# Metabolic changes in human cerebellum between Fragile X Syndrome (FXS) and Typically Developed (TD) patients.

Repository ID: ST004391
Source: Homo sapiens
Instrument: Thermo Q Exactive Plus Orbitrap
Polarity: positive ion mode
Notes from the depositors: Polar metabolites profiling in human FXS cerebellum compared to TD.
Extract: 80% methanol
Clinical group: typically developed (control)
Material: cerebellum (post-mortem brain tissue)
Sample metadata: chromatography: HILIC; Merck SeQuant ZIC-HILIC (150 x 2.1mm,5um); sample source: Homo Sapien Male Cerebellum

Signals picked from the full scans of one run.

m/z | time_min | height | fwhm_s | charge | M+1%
384.115 | 8.74 | 3.5e5 | 10 | 1 | 17
373.015 | 8.74 | 3.2e5 | 13 | - | -
148.060 | 8.76 | 7.1e7 | 13 | 1 | 6
130.050 | 8.76 | 1.8e7 | 13 | 1 | 6
84.045 | 8.76 | 7.8e6 | 9 | 1 | 5
102.055 | 8.76 | 3.2e6 | 10 | 1 | 4
216.063 | 8.76 | 3.0e6 | 12 | 1 | 5
351.033 | 8.76 | 7.4e5 | 12 | - | -
171.076 | 8.76 | 4.9e5 | 13 | - | -
245.007 | 8.76 | 4.4e5 | 12 | - | -
149.058 | 8.76 | 3.1e5 | 12 | - | -
198.053 | 8.76 | 3.0e5 | 12 | - | -
353.028 | 8.76 | 2.7e5 | 13 | 1 | 21
113.071 | 8.79 | 3.8e5 | 6 | - | -
131.034 | 8.79 | 2.4e5 | 10 | - | -
74.097 | 8.81 | 7.7e6 | 9 | - | -
90.092 | 8.81 | 5.4e5 | 13 | 1 | 6
246.156 | 8.81 | 3.3e5 | 13 | - | -
184.073 | 8.83 | 3.1e7 | 13 | 1 | 6
134.045 | 8.83 | 1.1e6 | 6 | - | -
104.071 | 8.83 | 1.0e6 | 17 | - | -
214.059 | 8.83 | 9.5e5 | 13 | 1 | 9
262.051 | 8.83 | 6.8e5 | 13 | 1 | 6
206.055 | 8.83 | 5.4e5 | 13 | 1 | 7
72.081 | 8.83 | 4.5e5 | 20 | - | -
222.029 | 8.83 | 4.1e5 | 12 | - | -
198.037 | 8.83 | 3.5e5 | 12 | - | -
158.045 | 8.83 | 2.3e5 | 10 | - | -
176.103 | 8.86 | 1.3e7 | 12 | 1 | 7
159.076 | 8.86 | 7.5e6 | 12 | 1 | 7
198.085 | 8.86 | 1.3e6 | 12 | 1 | 7
113.071 | 8.86 | 5.4e5 | 10 | - | -
218.150 | 8.86 | 2.9e5 | 17 | - | -
367.139 | 8.86 | 2.4e5 | 9 | - | -
337.017 | 8.88 | 3.7e5 | 9 | - | -
116.071 | 8.88 | 2.6e5 | 16 | - | -
88.076 | 8.93 | 5.1e6 | 23 | - | -
134.045 | 8.93 | 4.5e6 | 7 | 1 | 5
187.001 | 8.93 | 7.1e5 | 16 | 1 | 8
88.040 | 8.93 | 6.6e5 | 12 | - | -
162.076 | 8.93 | 4.7e5 | 12 | - | -
139.988 | 8.93 | 3.5e5 | 15 | - | -
116.035 | 8.93 | 2.8e5 | 12 | - | -
452.217 | 8.93 | 2.5e5 | 12 | 1 | 19
156.077 | 8.95 | 7.9e6 | 15 | 1 | 7
241.129 | 8.95 | 7.8e6 | 13 | 1 | 10
110.072 | 8.95 | 1.2e6 | 15 | 1 | 6
230.991 | 8.95 | 1.2e6 | 16 | 1 | 6
228.028 | 8.95 | 5.4e5 | 16 | 1 | 8
223.119 | 8.95 | 4.1e5 | 13 | 1 | 11
272.018 | 8.95 | 3.9e5 | 16 | 1 | 10
74.097 | 8.98 | 7.6e6 | 6 | - | -
113.108 | 8.98 | 2.4e6 | 74 | - | -
323.002 | 8.98 | 6.1e5 | 10 | - | -
344.984 | 8.98 | 2.9e5 | 10 | - | -
324.997 | 8.98 | 2.6e5 | 9 | - | -
178.009 | 9.00 | 2.9e5 | 12 | - | -
74.097 | 9.03 | 7.5e6 | 6 | - | -
90.092 | 9.03 | 4.9e5 | 9 | - | -
104.071 | 9.12 | 5.1e5 | 16 | - | -
90.092 | 9.12 | 4.9e5 | 12 | - | -
171.149 | 9.15 | 3.2e6 | 13 | - | -
88.076 | 9.20 | 4.7e6 | 19 | - | -
232.129 | 9.20 | 6.3e5 | 13 | 1 | 10
74.097 | 9.22 | 6.9e6 | 7 | - | -
156.991 | 9.25 | 1.5e6 | 13 | - | -
118.087 | 9.25 | 4.0e5 | 12 | - | -
245.113 | 9.29 | 5.0e5 | 13 | 1 | 13
90.092 | 9.32 | 4.9e5 | 23 | - | -
104.071 | 9.37 | 4.4e5 | 13 | - | -
241.031 | 9.49 | 1.1e6 | 13 | 1 | 6
142.027 | 9.49 | 4.6e5 | 6 | - | -
104.107 | 9.56 | 2.1e6 | 4 | - | -
142.027 | 9.59 | 6.6e5 | 10 | - | -
164.008 | 9.59 | 2.6e5 | 15 | - | -
74.097 | 9.64 | 7.9e6 | 23 | - | -
156.991 | 9.64 | 1.8e6 | 61 | - | -
104.107 | 9.68 | 5.9e7 | 6 | - | -
88.076 | 9.68 | 5.1e6 | 25 | - | -
247.129 | 9.68 | 4.6e5 | 12 | 1 | 11
90.092 | 9.71 | 5.5e5 | 20 | - | -
95.061 | 9.71 | 3.5e5 | 327 | - | -
233.150 | 9.73 | 9.9e5 | 9 | 1 | 11
104.103 | 9.73 | 9.5e5 | 6 | - | -
104.072 | 9.73 | 5.1e5 | 9 | - | -
333.169 | 9.73 | 2.7e5 | 12 | - | -
104.095 | 9.73 | 2.4e5 | 6 | - | -
290.146 | 9.76 | 4.6e5 | 10 | - | -
335.074 | 9.76 | 3.8e5 | 10 | 1 | 13
122.081 | 9.78 | 7.2e6 | 39 | 1 | 5
104.107 | 9.81 | 2.1e8 | 12 | 1 | 6
105.104 | 9.81 | 9.1e5 | 12 | 1 | 11
147.076 | 9.81 | 3.1e5 | 14 | - | -
72.081 | 9.81 | 3.0e5 | 277 | - | -
223.075 | 9.81 | 2.9e5 | 12 | - | -
233.113 | 9.83 | 1.5e6 | 10 | 1 | 11
104.096 | 9.88 | 2.9e5 | 16 | - | -
104.119 | 9.88 | 2.4e5 | 12 | - | -
104.101 | 9.90 | 4.5e5 | 6 | - | -
142.948 | 9.90 | 3.3e5 | 47 | - | -
104.114 | 9.90 | 2.8e5 | 13 | - | -
104.141 | 9.90 | 2.4e5 | 12 | - | -
104.100 | 9.90 | 2.3e5 | 12 | - | -
74.097 | 9.93 | 7.5e6 | 14 | - | -
236.957 | 10.00 | 3.0e5 | 69 | - | -
88.076 | 10.02 | 5.1e6 | 12 | - | -
171.149 | 10.05 | 3.5e6 | 80 | - | -
74.097 | 10.14 | 7.4e6 | 6 | - | -
105.111 | 10.14 | 5.5e5 | 6 | - | -
88.076 | 10.17 | 5.2e6 | 18 | - | -
104.071 | 10.17 | 4.2e5 | 22 | - | -
90.092 | 10.27 | 5.0e5 | 57 | - | -
74.097 | 10.39 | 7.4e6 | 9 | - | -
175.144 | 10.39 | 3.3e5 | 15 | 1 | 11
88.076 | 10.41 | 5.0e6 | 7 | - | -
122.081 | 10.44 | 4.0e6 | 26 | - | -
305.098 | 10.46 | 3.6e6 | 12 | 1 | 13
350.155 | 10.46 | 2.6e6 | 10 | 1 | 14
156.991 | 10.46 | 1.7e6 | 10 | - | -
148.060 | 10.46 | 1.2e6 | 12 | 1 | 5
327.080 | 10.46 | 9.8e5 | 12 | 1 | 11
343.054 | 10.46 | 6.2e5 | 10 | 1 | 13
104.071 | 10.46 | 4.0e5 | 6 | - | -
203.150 | 10.53 | 2.6e6 | 16 | 1 | 9
156.991 | 10.68 | 1.8e6 | 13 | - | -
156.991 | 10.80 | 1.9e6 | 9 | - | -
104.071 | 10.85 | 3.8e5 | 45 | - | -
156.991 | 10.90 | 1.9e6 | 22 | - | -
158.986 | 10.92 | 8.0e5 | 256 | - | -
74.097 | 11.07 | 7.2e6 | 13 | - | -
88.076 | 11.07 | 5.0e6 | 22 | - | -
171.149 | 11.10 | 3.6e6 | 103 | - | -
122.081 | 11.10 | 3.1e6 | 12 | - | -
88.076 | 11.14 | 5.1e6 | 9 | - | -
132.077 | 11.29 | 2.8e7 | 6 | 1 | 5
104.107 | 11.29 | 4.5e6 | 6 | - | -
122.081 | 11.29 | 3.5e6 | 13 | - | -
113.108 | 11.29 | 2.3e6 | 83 | - | -
130.050 | 11.29 | 9.4e5 | 6 | - | -
148.060 | 11.29 | 6.8e5 | 6 | - | -
147.076 | 11.29 | 5.5e5 | 6 | - | -
189.160 | 11.29 | 4.8e5 | 16 | 1 | 11
129.066 | 11.29 | 2.7e5 | 7 | - | -
137.046 | 11.29 | 2.5e5 | 6 | - | -
114.066 | 11.29 | 2.3e5 | 6 | - | -
156.991 | 11.36 | 2.0e6 | 20 | - | -
74.097 | 11.41 | 7.1e6 | 9 | - | -
88.076 | 11.46 | 5.1e6 | 13 | - | -
133.097 | 11.49 | 3.6e6 | 16 | 1 | 6
116.071 | 11.49 | 3.0e6 | 19 | 1 | 6
115.087 | 11.51 | 8.5e5 | 19 | 1 | 7
250.051 | 11.51 | 5.2e5 | 20 | 1 | 9
177.087 | 11.51 | 3.0e5 | 17 | 1 | 7
988.644 | 11.65 | 2.7e5 | 15 | - | -
132.077 | 11.70 | 4.4e5 | 6 | - | -
90.092 | 11.73 | 5.1e5 | 92 | - | -
988.584 | 11.73 | 2.7e5 | 23 | - | -
161.128 | 11.75 | 4.5e5 | 22 | 1 | 8
122.081 | 11.85 | 2.9e6 | 13 | - | -
156.991 | 11.95 | 1.9e6 | 26 | - | -
74.097 | 12.04 | 7.1e6 | 7 | - | -
156.991 | 12.24 | 1.9e6 | 22 | - | -
74.097 | 12.28 | 7.8e6 | 16 | - | -
123.055 | 12.31 | 3.9e5 | 271 | 1 | 9
137.071 | 12.33 | 1.8e6 | 20 | 1 | 7
88.076 | 12.38 | 5.1e6 | 23 | - | -
122.081 | 12.38 | 3.0e6 | 35 | - | -
74.097 | 12.43 | 7.6e6 | 10 | - | -
84.081 | 12.50 | 1.1e6 | 15 | 1 | 6
358.200 | 12.50 | 6.5e5 | 12 | 1 | 15
148.116 | 12.50 | 6.2e5 | 15 | 1 | 6
232.165 | 12.50 | 5.2e5 | 13 | 1 | 11
129.102 | 12.50 | 3.5e5 | 22 | 1 | 8
169.095 | 12.50 | 3.2e5 | 16 | - | -
244.059 | 12.50 | 2.7e5 | 19 | - | -
147.113 | 12.53 | 9.6e6 | 12 | 1 | 0
130.086 | 12.53 | 4.1e6 | 15 | 1 | 6
250.051 | 12.53 | 1.3e6 | 19 | 1 | 7
191.103 | 12.53 | 6.4e5 | 19 | 1 | 9
191.077 | 12.53 | 3.2e5 | 19 | - | -
234.077 | 12.55 | 5.8e5 | 25 | 1 | 7
246.181 | 12.55 | 2.6e5 | 13 | 1 | 12
88.076 | 12.60 | 5.2e6 | 13 | - | -
74.097 | 12.72 | 7.3e6 | 6 | - | -
122.081 | 12.72 | 3.2e6 | 16 | - | -
113.108 | 12.74 | 1.8e6 | 15 | - | -
322.077 | 12.82 | 5.8e5 | 10 | 1 | 12
156.991 | 12.87 | 1.9e6 | 36 | - | -
122.081 | 12.89 | 2.9e6 | 26 | - | -
74.097 | 12.91 | 7.7e6 | 15 | - | -
88.076 | 12.91 | 5.3e6 | 19 | - | -
175.119 | 12.96 | 9.8e6 | 17 | 1 | 7
197.101 | 12.99 | 2.7e5 | 16 | - | -
130.159 | 13.01 | 7.5e5 | 42 | - | -
74.097 | 13.03 | 7.6e6 | 10 | - | -
705.139 | 13.03 | 2.4e5 | 17 | - | -
74.097 | 13.11 | 7.3e6 | 6 | - | -
156.991 | 13.11 | 2.0e6 | 19 | - | -
88.076 | 13.16 | 5.1e6 | 9 | - | -
113.108 | 13.20 | 1.9e6 | 29 | - | -
133.076 | 13.28 | 2.9e5 | 134 | - | -
88.076 | 13.35 | 5.1e6 | 6 | - | -
74.097 | 13.37 | 7.9e6 | 29 | - | -
113.108 | 13.37 | 1.8e6 | 7 | - | -
88.076 | 13.45 | 5.3e6 | 12 | - | -
113.108 | 13.52 | 1.8e6 | 15 | - | -
75.101 | 13.54 | 3.5e5 | 9 | - | -
104.071 | 13.54 | 2.8e5 | 13 | - | -
130.159 | 13.57 | 6.9e5 | 10 | - | -
88.076 | 13.59 | 5.1e6 | 6 | - | -
88.076 | 13.74 | 5.3e6 | 23 | - | -
122.081 | 13.74 | 2.6e6 | 6 | - | -
156.991 | 13.74 | 1.9e6 | 16 | - | -
113.108 | 13.74 | 1.7e6 | 6 | - | -
146.081 | 13.86 | 2.3e5 | 333 | - | -
158.986 | 13.98 | 7.6e5 | 36 | - | -
113.108 | 14.00 | 1.8e6 | 16 | - | -
88.076 | 14.08 | 5.2e6 | 20 | - | -
104.071 | 14.08 | 3.2e5 | 36 | - | -
74.097 | 14.17 | 8.0e6 | 28 | - | -
122.081 | 14.22 | 2.6e6 | 17 | - | -
156.991 | 14.22 | 1.8e6 | 7 | - | -
130.159 | 14.32 | 7.1e5 | 35 | - | -
74.097 | 14.34 | 7.1e6 | 6 | - | -
122.081 | 14.37 | 2.6e6 | 17 | - | -
156.991 | 14.39 | 1.9e6 | 7 | - | -
113.108 | 14.41 | 1.7e6 | 19 | - | -
74.097 | 14.44 | 7.8e6 | 19 | - | -
122.081 | 14.63 | 2.6e6 | 7 | - | -
156.991 | 14.63 | 1.9e6 | 15 | - | -
113.108 | 14.63 | 1.7e6 | 7 | - | -
88.076 | 14.66 | 5.6e6 | 6 | - | -
74.097 | 14.73 | 8.1e6 | 16 | - | -
88.076 | 14.73 | 5.5e6 | 7 | - | -
122.081 | 14.73 | 2.5e6 | 9 | - | -
111.092 | 14.75 | 3.8e5 | 25 | - | -
133.076 | 14.78 | 3.3e5 | 83 | - | -
123.055 | 14.83 | 3.7e5 | 42 | - | -
156.991 | 14.87 | 1.9e6 | 76 | - | -
113.108 | 14.87 | 1.9e6 | 15 | - | -
130.159 | 14.87 | 7.6e5 | 41 | - | -
74.097 | 14.97 | 7.6e6 | 10 | - | -
88.076 | 14.97 | 5.5e6 | 9 | - | -
122.081 | 15.02 | 2.6e6 | 46 | - | -
104.071 | 15.04 | 3.0e5 | 17 | - | -
111.092 | 15.07 | 4.1e5 | 30 | - | -
88.076 | 15.09 | 5.7e6 | 6 | - | -
113.108 | 15.12 | 1.8e6 | 32 | - | -
88.076 | 15.14 | 5.3e6 | 10 | - | -
146.081 | 15.14 | 2.6e5 | 61 | - | -
123.055 | 15.19 | 3.7e5 | 10 | - | -
532.384 | 15.21 | 2.6e5 | 51 | 1 | 27
130.159 | 15.36 | 7.1e5 | 16 | - | -
133.076 | 15.36 | 3.4e5 | 13 | - | -
88.076 | 15.41 | 5.6e6 | 15 | - | -
111.092 | 15.43 | 4.1e5 | 13 | - | -
130.159 | 15.53 | 7.1e5 | 32 | - | -
74.097 | 15.55 | 8.3e6 | 13 | - | -
113.108 | 15.65 | 1.6e6 | 6 | - | -
133.076 | 15.67 | 2.9e5 | 10 | 1 | 18
104.071 | 15.70 | 3.1e5 | 23 | - | -
122.081 | 15.72 | 2.6e6 | 10 | - | -
113.108 | 15.75 | 1.6e6 | 15 | - | -
111.092 | 15.77 | 4.2e5 | 22 | - | -
128.954 | 15.77 | 2.7e5 | 179 | - | -
74.097 | 15.79 | 8.1e6 | 19 | - | -
122.081 | 15.79 | 2.6e6 | 15 | - | -
123.055 | 15.87 | 3.9e5 | 46 | - | -
88.076 | 16.01 | 5.4e6 | 13 | - | -
74.097 | 16.08 | 7.3e6 | 7 | - | -
111.092 | 16.13 | 4.2e5 | 22 | - | -
74.097 | 16.16 | 7.8e6 | 7 | - | -
123.055 | 16.33 | 4.2e5 | 28 | - | -
88.076 | 16.42 | 5.1e6 | 6 | - | -
